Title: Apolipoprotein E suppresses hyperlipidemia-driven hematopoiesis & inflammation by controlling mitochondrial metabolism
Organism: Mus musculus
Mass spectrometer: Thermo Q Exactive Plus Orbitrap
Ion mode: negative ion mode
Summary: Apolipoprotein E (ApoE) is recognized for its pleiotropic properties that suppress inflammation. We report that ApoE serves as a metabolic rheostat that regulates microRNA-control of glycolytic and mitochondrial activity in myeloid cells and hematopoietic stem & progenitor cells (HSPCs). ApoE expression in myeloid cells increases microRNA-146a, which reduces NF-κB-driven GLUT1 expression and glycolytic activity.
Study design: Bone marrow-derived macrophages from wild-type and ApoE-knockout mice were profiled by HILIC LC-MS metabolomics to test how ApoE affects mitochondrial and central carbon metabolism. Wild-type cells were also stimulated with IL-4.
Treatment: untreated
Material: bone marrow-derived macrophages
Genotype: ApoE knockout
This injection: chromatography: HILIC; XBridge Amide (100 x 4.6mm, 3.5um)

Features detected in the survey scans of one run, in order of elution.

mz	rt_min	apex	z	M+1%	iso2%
141.0125	15.10	1.5e5	-	-	-
203.0568	15.10	9.0e4	-	-	-
158.9254	15.10	6.9e4	-	-	-
89.0275	15.10	3.5e4	-	-	-
158.9116	15.13	8.5e4	-	-	-
65.0145	15.19	8.9e5	-	-	-
60.0196	15.19	4.0e4	-	-	-
535.0843	15.24	1.2e5	2	39	-
386.0955	15.27	9.7e5	2	31	-
397.0867	15.27	8.9e4	-	-	-
773.2033	15.27	5.5e4	-	-	-
482.9617	15.30	1.9e5	-	-	-
402.9954	15.30	1.2e5	-	-	-
252.9989	15.30	9.9e4	-	-	-
60.0181	15.30	6.6e4	-	-	-
240.9771	15.30	5.4e4	-	-	-
251.9617	15.30	4.6e4	-	-	-
504.9433	15.30	3.8e4	-	-	-
155.2027	15.39	3.3e4	-	-	-
122.0247	15.42	7.4e4	-	-	-
281.9723	15.42	3.4e4	-	-	-
199.1705	15.44	3.6e4	-	-	-
140.9725	15.47	6.6e4	-	-	-
140.6718	15.47	4.6e4	-	-	-
389.1549	15.47	4.3e4	-	-	-
65.0145	15.56	1.0e6	-	-	-
60.0198	15.56	5.0e4	-	-	-
65.9985	15.56	4.2e4	-	-	-
467.1222	15.56	4.0e4	-	-	-
154.9952	15.59	8.6e4	-	-	-
210.9392	15.59	4.6e4	-	-	-
89.0275	15.65	3.5e4	-	-	-
278.0103	15.65	3.3e4	-	-	-
141.0116	15.73	1.4e5	-	-	-
125.9003	15.73	8.9e4	-	-	-
481.9776	15.76	3.9e4	-	-	-
123.0565	15.76	3.6e4	-	-	-
141.0622	15.88	5.6e4	-	-	-
133.0143	15.91	7.0e5	-	-	-
141.0126	15.91	1.4e5	-	-	-
140.9985	15.94	3.3e4	-	-	-
142.0203	15.99	8.5e5	-	-	-
125.9002	15.99	7.2e4	-	-	-
122.0248	16.05	7.8e4	-	-	-
130.9574	16.08	6.6e5	-	-	-
141.3637	16.08	3.5e4	-	-	-
598.1832	16.11	6.5e4	2	51	-
133.0143	16.14	6.8e5	-	-	-
140.9728	16.14	5.0e4	-	-	-
521.9835	16.14	4.5e4	-	-	-
141.0115	16.17	1.4e5	-	-	-
154.9954	16.17	9.8e4	-	-	-
142.0203	16.23	8.0e5	-	-	-
125.9003	16.26	6.9e4	-	-	-
65.0145	16.29	8.4e5	-	-	-
133.0144	16.32	6.5e5	-	-	-
130.9574	16.38	6.2e5	-	-	-
156.9851	16.38	4.1e4	-	-	-
89.0274	16.38	3.4e4	-	-	-
544.6797	16.49	4.7e4	2	42	-
141.0267	16.49	3.6e4	-	-	-
133.0143	16.52	5.9e5	-	-	-
125.9001	16.55	8.3e4	-	-	-
130.9574	16.58	6.5e5	-	-	-
323.1463	16.61	6.6e4	-	-	-
125.9001	16.70	7.3e4	-	-	-
94.9807	16.73	5.8e5	-	-	-
122.0248	16.73	7.4e4	-	-	-
60.0185	16.76	7.3e4	-	-	-
60.0198	16.76	4.9e4	-	-	-
141.0124	16.85	9.7e4	-	-	-
198.9086	16.85	8.5e4	-	-	-
133.0143	16.91	5.3e5	-	-	-
141.0246	16.91	4.9e4	-	-	-
156.9847	16.97	4.6e4	-	-	-
130.9574	17.09	6.5e5	-	-	-
134.8950	17.12	5.2e5	-	-	-
156.9842	17.15	4.5e4	-	-	-
141.0115	17.18	1.2e5	-	-	-
141.0625	17.18	4.8e4	-	-	-
158.9117	17.21	9.2e4	-	-	-
125.9001	17.21	7.2e4	-	-	-
65.0145	17.24	9.4e5	-	-	-
134.8948	17.29	5.8e5	-	-	-
625.7104	17.29	3.5e4	-	-	-
158.9110	17.35	8.2e4	-	-	-
141.0116	17.41	1.1e5	-	-	-
122.0247	17.44	7.2e4	-	-	-
130.9574	17.62	6.6e5	-	-	-
134.8948	17.65	7.1e5	-	-	-
158.9116	17.68	9.1e4	-	-	-
122.0247	17.68	7.0e4	-	-	-
141.0117	17.74	1.1e5	-	-	-
125.9002	17.74	7.9e4	-	-	-
60.0196	17.86	3.7e4	-	-	-
133.0143	17.89	4.9e5	-	-	-
158.9115	17.92	8.5e4	-	-	-
156.9847	17.92	4.5e4	-	-	-
94.9807	17.95	7.2e5	-	-	-
158.9114	18.10	1.1e5	-	-	-
154.9955	18.15	9.5e4	-	-	-
125.9002	18.18	8.7e4	-	-	-
140.9715	18.18	4.3e4	-	-	-
130.9573	18.21	7.2e5	-	-	-
119.0314	18.24	6.7e4	-	-	-
94.9807	18.27	8.0e5	-	-	-
154.9965	18.27	9.4e4	-	-	-
94.9806	18.45	9.1e5	-	-	-
158.9118	18.47	1.1e5	-	-	-
154.9955	18.47	1.1e5	-	-	-
119.0307	18.47	7.3e4	-	-	-
156.9846	18.47	4.9e4	-	-	-
172.9504	18.47	3.5e4	-	-	-
158.9115	18.62	9.9e4	-	-	-
125.9004	18.62	8.5e4	-	-	-
178.8433	18.68	3.9e4	-	-	-
141.0247	18.77	5.2e4	-	-	-
361.0551	18.77	3.4e4	-	-	-
94.9807	18.80	9.3e5	-	-	-
